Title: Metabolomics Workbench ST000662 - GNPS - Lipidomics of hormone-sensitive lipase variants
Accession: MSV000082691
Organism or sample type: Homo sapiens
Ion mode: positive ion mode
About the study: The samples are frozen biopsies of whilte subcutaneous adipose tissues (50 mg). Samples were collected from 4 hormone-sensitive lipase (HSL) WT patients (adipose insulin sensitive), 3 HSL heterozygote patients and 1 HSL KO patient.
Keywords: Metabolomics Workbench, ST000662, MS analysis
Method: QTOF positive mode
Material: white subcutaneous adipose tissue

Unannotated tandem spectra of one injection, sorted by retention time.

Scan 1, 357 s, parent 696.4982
121.1004: 139 / 133.1033: 121 / 203.1781: 156 / 238.2532: 172 / 251.2350: 161 / 269.2289: 200 / 330.2854: 124 / 336.2299: 1913 / 361.2726: 3865 / 410.2673: 160 / 484.2788: 276 / 549.3083: 178 / 555.4753: 987 / 592.1748: 333 / 636.1642: 778 / 654.1700: 158 / 661.4381: 254 / 678.4681: 154 / 678.4919: 195 / 679.4490: 818 / 694.3083: 118 / 696.4961: 10000

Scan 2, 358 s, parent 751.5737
184.0739: 779 / 185.0765: 381 / 186.0766: 155 / 390.2787: 179 / 391.2702: 92 / 450.2940: 106 / 476.3132: 451 / 478.3256: 540 / 479.3341: 92 / 504.3491: 170 / 549.4879: 249 / 568.5049: 958 / 616.1780: 122 / 623.4047: 225 / 638.2595: 96 / 692.4948: 1545 / 711.4251: 96 / 716.5435: 101 / 733.5468: 249 / 734.5688: 185 / 749.1785: 119 / 751.5647: 10000

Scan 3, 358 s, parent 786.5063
184.0745: 4091 / 185.0762: 375 / 581.4894: 939 / 601.5198: 10000 / 603.4761: 1765 / 603.5329: 571 / 645.4908: 986 / 645.5454: 440 / 727.4678: 8299 / 728.5576: 657 / 743.4612: 667 / 769.6097: 489 / 784.0439: 434

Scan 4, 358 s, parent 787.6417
146.9847: 416 / 164.0055: 308 / 184.0732: 6239 / 185.0752: 635 / 265.2581: 313 / 339.2999: 531 / 429.3717: 531 / 493.3948: 783 / 593.4844: 312 / 601.5259: 865 / 602.5247: 9645 / 603.5367: 9468 / 604.4775: 2503 / 604.5329: 1480 / 646.4871: 1426 / 668.5026: 497 / 689.4529: 1304 / 727.4686: 1197 / 727.5959: 692 / 728.4728: 10000 / 729.5876: 9836 / 744.4557: 568

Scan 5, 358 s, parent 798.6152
184.0737: 1836 / 217.0192: 505 / 411.0460: 566 / 599.5011: 401 / 603.5339: 4312 / 605.0774: 309 / 613.5233: 566 / 740.5588: 10000

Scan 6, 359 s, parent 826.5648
184.0734: 491 / 341.3048: 801 / 627.5348: 9165 / 641.5483: 379 / 739.4587: 1163 / 826.5670: 10000

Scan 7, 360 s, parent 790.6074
184.0740: 2893 / 369.3522: 350 / 603.5349: 525 / 604.5387: 778 / 605.5424: 3931 / 649.5200: 1005 / 732.5551: 10000

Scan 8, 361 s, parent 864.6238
184.0742: 1240 / 806.5710: 10000 / 864.6251: 1909

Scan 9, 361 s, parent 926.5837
184.0737: 1298 / 732.5555: 10000 / 926.5853: 2754

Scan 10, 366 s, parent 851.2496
125.0002: 2095 / 166.0625: 933 / 184.0724: 7852 / 184.8551: 536 / 184.9661: 370 / 185.0709: 590 / 313.2740: 759 / 355.0681: 1014 / 356.0703: 528 / 371.0956: 332 / 419.2538: 342 / 478.3307: 966 / 496.3365: 2096 / 520.1342: 358 / 526.3251: 720 / 599.5037: 652 / 652.5421: 1742 / 666.5531: 4924 / 764.4684: 578 / 782.5669: 10000 / 793.5854: 787 / 851.2515: 1906

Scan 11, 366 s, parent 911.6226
184.0729: 2441 / 429.3614: 311 / 717.5919: 10000 / 893.6699: 349 / 911.6270: 2969

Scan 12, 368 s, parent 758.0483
86.0986: 429 / 125.0003: 1069 / 184.0732: 10000 / 184.8555: 895 / 185.0724: 490 / 496.3391: 724 / 502.3292: 315 / 575.5039: 303 / 756.1672: 1720

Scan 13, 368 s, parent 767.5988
125.0004: 315 / 184.0732: 9897 / 185.0763: 1135 / 582.5405: 342 / 624.5066: 680 / 625.5088: 827 / 626.5150: 5082 / 758.5684: 10000 / 759.5729: 9842 / 760.5764: 1432

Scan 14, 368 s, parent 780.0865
146.9818: 1141 / 184.0729: 1433 / 575.5034: 1996 / 597.4855: 7472 / 721.4786: 10000 / 758.5669: 759 / 759.5721: 1288 / 760.5756: 869 / 778.0736: 449

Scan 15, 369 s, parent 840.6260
184.0731: 1421 / 653.5479: 619 / 654.5528: 891 / 655.5565: 5576 / 782.5690: 10000

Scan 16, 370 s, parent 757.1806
124.9990: 587 / 184.0737: 10000 / 185.0762: 1024 / 186.0773: 541 / 443.2590: 377 / 502.3307: 631 / 603.5508: 440 / 754.6494: 1148

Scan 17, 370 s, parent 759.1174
86.0987: 369 / 125.0006: 878 / 184.0736: 10000 / 185.0758: 2751 / 757.1683: 1053

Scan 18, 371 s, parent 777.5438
184.0734: 216 / 340.2973: 91 / 443.2572: 129 / 478.2714: 142 / 478.3293: 1136 / 479.3227: 114 / 502.2534: 154 / 502.3303: 1547 / 503.3318: 143 / 521.3009: 91 / 575.5048: 479 / 591.5384: 284 / 592.5399: 2267 / 637.4255: 178 / 649.4234: 581 / 649.9243: 161 / 664.2657: 148 / 737.4347: 196 / 758.5620: 73 / 772.5293: 111 / 775.1158: 89 / 777.5483: 10000

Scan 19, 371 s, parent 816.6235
184.0739: 1669 / 631.5578: 898 / 758.5704: 10000 / 816.6172: 1976

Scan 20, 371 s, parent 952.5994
184.0737: 1046 / 758.5715: 10000 / 952.6021: 2274

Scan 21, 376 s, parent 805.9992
125.0009: 1047 / 146.9819: 776 / 184.0737: 10000 / 184.8560: 377 / 465.2423: 320 / 502.3315: 775 / 504.3475: 464 / 522.3590: 766 / 601.5217: 2317 / 623.5014: 7256 / 747.4989: 9580 / 747.5737: 1709 / 748.5770: 1037 / 784.5815: 8281 / 804.0200: 379

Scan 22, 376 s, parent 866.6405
184.0732: 1153 / 808.5852: 10000 / 866.6404: 1948

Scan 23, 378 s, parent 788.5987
184.0733: 1212 / 185.0766: 452 / 186.0779: 471 / 579.5352: 302 / 603.5353: 6938 / 788.5958: 10000

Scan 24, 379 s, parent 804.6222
184.0729: 2470 / 603.5306: 317 / 605.5494: 948 / 619.5525: 353 / 621.4849: 373 / 745.4756: 456 / 746.5696: 10000 / 784.5863: 420

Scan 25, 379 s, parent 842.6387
184.0737: 1338 / 656.5704: 309 / 657.5737: 1676 / 784.5861: 10000 / 842.6302: 1918

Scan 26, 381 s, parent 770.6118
184.0740: 1433 / 185.0771: 519 / 186.0786: 401 / 579.5351: 1905 / 580.5396: 1973 / 581.5433: 10000 / 627.5298: 533 / 628.5280: 371 / 629.5336: 1406 / 753.5577: 1164

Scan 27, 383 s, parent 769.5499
125.0003: 330 / 184.0738: 10000 / 185.0768: 4318 / 186.0782: 3112 / 187.0810: 423 / 579.5351: 478 / 580.5389: 4653 / 626.5225: 651 / 627.5240: 500 / 628.5292: 2746 / 752.5532: 364 / 766.5723: 387 / 767.1443: 627

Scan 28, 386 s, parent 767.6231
86.0985: 329 / 125.0007: 791 / 184.0739: 10000 / 185.0764: 4080 / 339.2900: 576 / 340.2936: 582 / 480.3452: 365 / 481.3482: 444 / 526.3304: 624 / 527.3336: 1114 / 625.5193: 784 / 626.5230: 9321 / 765.1457: 1366

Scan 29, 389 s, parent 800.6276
184.0732: 1761 / 742.5745: 10000 / 800.6231: 2062

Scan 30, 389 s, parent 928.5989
184.0729: 1282 / 734.5699: 10000 / 928.5992: 3081
